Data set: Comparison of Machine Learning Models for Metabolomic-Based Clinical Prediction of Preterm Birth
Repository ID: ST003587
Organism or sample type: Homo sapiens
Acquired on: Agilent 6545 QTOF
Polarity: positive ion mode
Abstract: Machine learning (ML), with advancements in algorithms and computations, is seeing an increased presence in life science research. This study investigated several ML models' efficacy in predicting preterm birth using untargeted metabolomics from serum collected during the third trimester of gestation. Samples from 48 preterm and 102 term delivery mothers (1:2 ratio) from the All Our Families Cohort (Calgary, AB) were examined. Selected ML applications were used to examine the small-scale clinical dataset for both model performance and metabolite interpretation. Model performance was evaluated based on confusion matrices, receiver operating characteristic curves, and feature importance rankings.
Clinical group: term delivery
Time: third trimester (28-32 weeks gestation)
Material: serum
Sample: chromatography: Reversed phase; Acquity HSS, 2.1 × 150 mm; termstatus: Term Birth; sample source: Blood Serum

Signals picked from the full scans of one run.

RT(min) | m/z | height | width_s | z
5.37 | 167.038 | 6.8e2 | 9 | -
5.37 | 293.135 | 1.2e3 | 10 | -
5.38 | 125.541 | 1.6e3 | 13 | -
5.38 | 163.073 | 1.0e3 | 3 | -
5.38 | 281.135 | 1.0e3 | 12 | -
5.38 | 275.088 | 6.5e2 | 4 | -
5.39 | 215.065 | 3.5e3 | 9 | -
5.40 | 153.091 | 1.6e3 | 11 | -
5.40 | 277.140 | 8.0e2 | 5 | -
5.40 | 472.256 | 7.6e2 | 3 | 2
5.41 | 223.130 | 4.4e3 | 3 | 1
5.41 | 207.099 | 2.8e3 | 4 | -
5.41 | 197.117 | 1.6e3 | 3 | -
5.41 | 311.145 | 7.5e2 | 6 | -
5.41 | 272.185 | 2.0e3 | 3 | -
5.41 | 209.048 | 1.6e3 | 10 | -
5.41 | 241.140 | 5.9e2 | 17 | -
5.42 | 213.120 | 8.6e2 | 3 | -
5.42 | 331.172 | 8.6e2 | 13 | -
5.42 | 91.504 | 5.9e2 | 27 | -
5.42 | 194.087 | 2.7e3 | 12 | -
5.42 | 197.078 | 1.6e3 | 4 | -
5.43 | 619.750 | 1.8e3 | 3 | 2
5.43 | 638.723 | 1.8e3 | 4 | 2
5.43 | 630.740 | 1.1e3 | 4 | 2
5.44 | 523.307 | 3.0e3 | 7 | 1
5.44 | 101.043 | 1.1e3 | 3 | -
5.44 | 493.260 | 8.1e2 | 8 | -
5.44 | 183.101 | 5.6e2 | 5 | -
5.45 | 107.070 | 7.7e2 | 3 | -
5.45 | 145.017 | 7.1e2 | 3 | -
5.45 | 127.539 | 5.9e2 | 4 | -
5.45 | 163.133 | 3.6e3 | 3 | -
5.45 | 247.086 | 1.2e3 | 3 | -
5.46 | 373.182 | 1.7e3 | 3 | -
5.46 | 221.078 | 1.7e3 | 4 | -
5.46 | 283.114 | 9.6e2 | 5 | -
5.46 | 248.211 | 7.2e2 | 3 | -
5.47 | 425.300 | 2.3e3 | 3 | 1
5.47 | 494.267 | 9.0e2 | 4 | 2
5.47 | 481.398 | 8.5e2 | 4 | -
5.48 | 223.169 | 1.7e3 | 3 | -
5.48 | 213.049 | 9.5e2 | 3 | -
5.48 | 183.081 | 7.4e2 | 3 | -
5.48 | 342.262 | 6.9e2 | 4 | -
5.48 | 299.182 | 9.2e2 | 10 | -
5.48 | 359.008 | 6.0e2 | 3 | -
5.48 | 503.380 | 6.0e2 | 3 | -
5.49 | 287.146 | 3.4e3 | 4 | 1
5.49 | 123.081 | 2.1e3 | 4 | -
5.49 | 391.034 | 6.0e2 | 3 | -
5.49 | 343.171 | 2.6e3 | 4 | 1
5.49 | 182.190 | 1.2e3 | 4 | -
5.49 | 386.240 | 6.0e2 | 3 | -
5.51 | 171.101 | 1.6e3 | 4 | -
5.51 | 125.096 | 1.3e3 | 5 | -
5.51 | 253.104 | 1.1e3 | 5 | -
5.51 | 165.067 | 8.5e2 | 3 | -
5.51 | 109.064 | 6.3e2 | 7 | -
5.51 | 211.094 | 4.4e3 | 3 | 1
5.51 | 273.169 | 4.4e3 | 3 | 1
5.51 | 134.547 | 3.9e3 | 3 | -
5.51 | 227.059 | 2.7e3 | 4 | -
5.51 | 233.075 | 2.7e3 | 3 | 1
5.51 | 208.085 | 1.5e3 | 2 | -
5.51 | 268.085 | 8.3e2 | 4 | -
5.51 | 415.162 | 7.9e2 | 2 | -
5.51 | 284.057 | 6.0e2 | 3 | -
5.51 | 160.057 | 5.6e2 | 3 | -
5.52 | 139.007 | 1.4e3 | 3 | -
5.52 | 214.143 | 1.0e3 | 3 | -
5.52 | 180.033 | 6.6e2 | 4 | -
5.52 | 135.049 | 5.7e2 | 4 | -
5.53 | 516.282 | 6.3e2 | 3 | -
5.53 | 215.127 | 1.8e3 | 4 | -
5.53 | 223.093 | 1.7e3 | 7 | -
5.53 | 277.102 | 8.8e2 | 4 | -
5.53 | 497.308 | 6.0e2 | 5 | -
5.53 | 247.093 | 6.0e2 | 5 | -
5.54 | 156.560 | 1.0e3 | 3 | -
5.54 | 567.333 | 1.8e3 | 7 | 1
5.54 | 233.138 | 9.9e2 | 4 | -
5.55 | 154.123 | 6.6e2 | 3 | -
5.55 | 537.286 | 5.7e2 | 6 | -
5.56 | 375.197 | 9.0e2 | 10 | 1
5.57 | 225.146 | 1.0e3 | 5 | -
5.58 | 269.135 | 3.5e3 | 5 | 1
5.58 | 160.991 | 2.8e3 | 3 | -
5.58 | 283.150 | 2.1e3 | 4 | -
5.58 | 239.125 | 2.0e3 | 5 | -
5.58 | 267.119 | 1.7e3 | 12 | -
5.58 | 202.017 | 1.5e3 | 3 | -
5.58 | 101.060 | 1.4e3 | 7 | -
5.58 | 208.035 | 9.6e2 | 3 | -
5.58 | 137.054 | 9.4e2 | 4 | -
5.58 | 217.989 | 6.9e2 | 3 | -
5.59 | 197.115 | 1.2e3 | 5 | -
5.59 | 235.154 | 1.7e3 | 6 | -
5.61 | 611.359 | 9.7e2 | 7 | -
5.62 | 205.083 | 2.5e3 | 4 | 1
5.62 | 208.130 | 1.0e3 | 3 | -
5.63 | 281.099 | 1.2e3 | 7 | -
5.63 | 245.174 | 1.2e3 | 3 | -
5.63 | 202.113 | 1.1e3 | 3 | 2
5.63 | 345.187 | 1.0e3 | 9 | -
5.63 | 238.142 | 9.2e2 | 3 | -
5.63 | 351.111 | 8.1e2 | 3 | -
5.63 | 223.048 | 5.6e2 | 3 | -
5.63 | 191.128 | 3.5e3 | 3 | 1
5.63 | 292.070 | 2.9e3 | 4 | 1
5.63 | 172.028 | 2.2e3 | 4 | -
5.63 | 188.000 | 1.5e3 | 4 | -
5.63 | 465.199 | 1.4e3 | 2 | 1
5.63 | 482.189 | 8.1e2 | 3 | -
5.63 | 218.086 | 7.8e2 | 3 | -
5.63 | 201.096 | 7.6e2 | 4 | -
5.63 | 86.518 | 6.8e2 | 7 | -
5.63 | 403.229 | 6.5e2 | 9 | -
5.63 | 112.991 | 6.5e2 | 5 | -
5.63 | 156.068 | 6.4e2 | 4 | -
5.63 | 189.089 | 6.3e2 | 4 | -
5.63 | 434.158 | 5.9e2 | 2 | -
5.63 | 211.131 | 5.6e2 | 7 | -
5.64 | 99.080 | 3.0e3 | 4 | -
5.64 | 235.092 | 1.8e3 | 5 | -
5.64 | 217.081 | 1.6e3 | 3 | -
5.64 | 161.065 | 1.4e3 | 4 | -
5.64 | 71.085 | 1.1e3 | 4 | -
5.64 | 117.091 | 8.9e2 | 3 | -
5.65 | 109.101 | 9.0e2 | 9 | -
5.65 | 136.056 | 8.0e2 | 4 | -
5.66 | 186.221 | 1.0e3 | 4 | -
5.66 | 167.117 | 6.5e2 | 5 | -
5.66 | 307.151 | 6.3e2 | 8 | -
5.66 | 177.088 | 2.2e3 | 4 | -
5.66 | 273.120 | 5.8e2 | 3 | -
5.67 | 234.112 | 1.9e3 | 4 | -
5.67 | 184.206 | 1.1e3 | 4 | -
5.67 | 235.130 | 8.3e2 | 4 | -
5.68 | 419.224 | 1.1e3 | 9 | 1
5.68 | 122.097 | 7.4e2 | 4 | -
5.69 | 181.120 | 8.3e2 | 4 | -
5.69 | 142.122 | 6.9e2 | 7 | -
5.70 | 220.131 | 5.8e2 | 4 | -
5.71 | 475.206 | 9.4e2 | 3 | -
5.72 | 207.159 | 1.3e3 | 3 | -
5.72 | 267.156 | 1.0e3 | 5 | -
5.72 | 192.065 | 6.1e2 | 3 | -
5.73 | 247.153 | 5.6e2 | 5 | -
5.74 | 280.164 | 7.1e2 | 3 | -
5.75 | 233.201 | 5.8e2 | 5 | -
5.76 | 151.070 | 1.6e3 | 4 | -
5.76 | 153.127 | 1.2e3 | 3 | -
5.77 | 253.140 | 3.9e3 | 4 | 1
5.77 | 463.250 | 1.2e3 | 8 | -
5.77 | 315.176 | 8.9e2 | 5 | -
5.77 | 135.117 | 8.0e2 | 4 | -
5.77 | 227.164 | 7.5e2 | 4 | -
5.77 | 355.125 | 3.2e3 | 4 | 1
5.78 | 301.117 | 1.2e3 | 4 | -
5.78 | 224.126 | 5.7e2 | 3 | -
5.78 | 210.112 | 4.5e3 | 3 | 1
5.78 | 183.078 | 4.3e3 | 4 | -
5.78 | 98.984 | 1.5e3 | 4 | -
5.79 | 310.200 | 6.8e2 | 6 | -
5.80 | 164.070 | 6.6e2 | 4 | -
5.80 | 309.130 | 7.6e2 | 5 | -
5.80 | 507.276 | 7.2e2 | 10 | -
5.80 | 203.105 | 6.9e2 | 3 | -
5.80 | 309.226 | 6.4e2 | 8 | -
5.80 | 238.142 | 5.6e2 | 3 | -
5.81 | 265.104 | 1.1e3 | 4 | -
5.82 | 249.109 | 4.6e3 | 3 | 1
5.82 | 241.140 | 2.8e3 | 4 | 1
5.82 | 200.128 | 1.7e3 | 3 | -
5.82 | 314.232 | 1.4e3 | 2 | -
5.82 | 239.161 | 9.8e2 | 22 | -
5.82 | 327.177 | 8.5e2 | 4 | -
5.82 | 359.007 | 7.7e2 | 3 | -
5.82 | 172.028 | 3.1e3 | 9 | -
5.82 | 251.088 | 2.1e3 | 6 | -
5.82 | 274.141 | 1.9e3 | 3 | -
5.82 | 136.056 | 1.7e3 | 9 | -
5.82 | 269.099 | 1.4e3 | 6 | -
5.82 | 301.161 | 5.7e2 | 9 | -
5.83 | 205.083 | 2.2e3 | 6 | -
5.83 | 71.085 | 1.8e3 | 8 | -
5.83 | 225.110 | 9.9e2 | 5 | -
5.83 | 311.146 | 2.4e3 | 5 | 1
5.83 | 246.130 | 1.1e3 | 4 | -
5.84 | 155.038 | 2.5e3 | 4 | -
5.84 | 219.089 | 1.5e3 | 3 | -
5.84 | 117.091 | 1.4e3 | 4 | -
5.84 | 190.000 | 9.0e2 | 4 | -
5.84 | 456.140 | 6.7e2 | 4 | -
5.84 | 307.157 | 4.2e3 | 3 | 2
5.84 | 337.093 | 2.9e3 | 4 | 1
5.84 | 281.097 | 2.5e3 | 5 | -
5.84 | 223.049 | 2.4e3 | 4 | -
5.84 | 107.966 | 2.0e3 | 4 | -
